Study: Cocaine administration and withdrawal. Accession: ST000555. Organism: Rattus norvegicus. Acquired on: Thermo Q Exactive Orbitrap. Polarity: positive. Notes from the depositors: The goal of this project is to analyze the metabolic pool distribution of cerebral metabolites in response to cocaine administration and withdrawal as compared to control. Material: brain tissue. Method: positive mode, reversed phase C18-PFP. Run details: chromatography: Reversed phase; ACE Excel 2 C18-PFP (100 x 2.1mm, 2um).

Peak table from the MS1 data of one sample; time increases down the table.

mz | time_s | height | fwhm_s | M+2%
406.1 | 366 | 2.7e4 | 2 | -
657.7 | 366 | 9.4e4 | 5 | -
489.3 | 366 | 4.1e4 | 4 | -
338.4 | 367 | 8.3e4 | 3 | -
684.2 | 367 | 5.8e4 | 10 | -
606.4 | 367 | 4.4e4 | 14 | -
633.5 | 368 | 4.9e4 | 5 | -
602.4 | 368 | 4.4e4 | 18 | -
881.4 | 368 | 3.3e4 | 11 | -
918.4 | 368 | 3.1e4 | 12 | -
314.7 | 368 | 5.0e4 | 4 | -
370.4 | 369 | 3.6e4 | 15 | -
685.3 | 369 | 3.2e4 | 11 | -
766.3 | 369 | 2.9e4 | 10 | -
368.6 | 370 | 3.1e4 | 10 | -
864.7 | 370 | 3.0e4 | 3 | -
607.6 | 370 | 5.6e4 | 7 | -
104.2 | 371 | 6.4e4 | 5 | -
234.0 | 371 | 4.5e4 | 22 | -
697.6 | 371 | 4.3e4 | 6 | -
286.8 | 371 | 2.9e4 | 2 | -
328.2 | 371 | 2.8e4 | 10 | -
635.3 | 371 | 9.2e4 | 8 | -
369.4 | 371 | 7.5e4 | 13 | -
287.9 | 371 | 6.1e4 | 8 | -
281.2 | 371 | 3.9e4 | 6 | -
314.4 | 372 | 1.0e5 | 6 | -
300.2 | 372 | 8.7e4 | 4 | -
313.6 | 373 | 3.5e4 | 4 | -
284.9 | 373 | 3.2e4 | 4 | -
301.8 | 373 | 2.9e4 | 2 | -
155.1 | 373 | 1.2e5 | 9 | -
689.4 | 373 | 9.6e4 | 6 | -
668.1 | 373 | 9.2e4 | 11 | 28
141.2 | 373 | 8.2e4 | 9 | -
288.8 | 373 | 7.8e4 | 5 | -
288.1 | 373 | 5.5e4 | 4 | -
300.8 | 373 | 4.6e4 | 10 | -
734.5 | 373 | 3.4e4 | 5 | -
253.0 | 373 | 3.4e4 | 21 | -
212.2 | 374 | 6.5e4 | 2 | -
274.2 | 374 | 5.0e4 | 9 | -
714.2 | 374 | 4.2e4 | 7 | -
657.5 | 374 | 3.1e4 | 3 | -
919.4 | 374 | 2.7e4 | 10 | -
423.1 | 374 | 6.7e4 | 4 | -
279.0 | 374 | 4.4e4 | 31 | -
286.8 | 374 | 3.6e4 | 4 | -
267.0 | 374 | 3.5e4 | 12 | -
252.0 | 374 | 3.1e4 | 11 | -
439.6 | 374 | 3.0e4 | 3 | -
260.9 | 375 | 3.7e4 | 3 | -
287.1 | 375 | 3.0e4 | 3 | -
254.1 | 375 | 3.5e4 | 9 | -
320.9 | 375 | 3.3e4 | 4 | -
292.9 | 375 | 3.0e4 | 11 | -
331.8 | 375 | 2.9e4 | 3 | -
307.1 | 375 | 2.9e4 | 8 | -
208.7 | 375 | 1.2e5 | 3 | -
167.1 | 375 | 1.2e5 | 10 | -
330.7 | 375 | 5.2e4 | 2 | -
202.0 | 375 | 5.0e4 | 51 | -
105.1 | 375 | 4.9e4 | 6 | -
220.0 | 375 | 4.1e4 | 23 | -
219.1 | 375 | 3.9e4 | 5 | -
218.1 | 375 | 3.7e4 | 6 | -
586.2 | 375 | 3.1e4 | 2 | -
291.0 | 375 | 2.9e4 | 6 | -
952.6 | 375 | 2.8e4 | 7 | -
172.1 | 376 | 1.1e5 | 3 | -
116.2 | 376 | 1.0e5 | 5 | -
286.2 | 376 | 4.1e4 | 7 | -
289.9 | 376 | 3.3e4 | 14 | -
128.2 | 376 | 3.0e4 | 12 | -
524.2 | 376 | 6.4e4 | 3 | -
123.2 | 376 | 4.3e4 | 12 | -
297.1 | 376 | 3.6e4 | 15 | -
221.1 | 376 | 3.2e4 | 14 | -
216.1 | 376 | 3.0e4 | 15 | -
303.9 | 376 | 2.9e4 | 11 | -
246.1 | 377 | 2.8e4 | 18 | -
295.0 | 377 | 9.1e4 | 5 | -
223.0 | 377 | 4.5e4 | 22 | -
298.8 | 377 | 3.2e4 | 5 | -
223.9 | 378 | 5.6e4 | 6 | -
295.9 | 378 | 4.4e4 | 6 | -
280.0 | 378 | 3.3e4 | 14 | -
212.0 | 379 | 7.0e4 | 10 | -
281.7 | 380 | 3.2e4 | 7 | -
204.1 | 380 | 3.2e4 | 13 | -
308.9 | 383 | 3.5e4 | 17 | -
193.2 | 384 | 4.7e4 | 24 | -
221.9 | 387 | 4.8e4 | 28 | -
191.0 | 388 | 3.1e4 | 27 | -
96.2 | 389 | 1.2e5 | 5 | -
309.7 | 389 | 3.0e4 | 18 | -
210.8 | 390 | 8.4e4 | 22 | -
179.1 | 393 | 5.5e4 | 35 | -
96.1 | 399 | 3.1e4 | 4 | -
151.1 | 404 | 9.5e4 | 33 | -
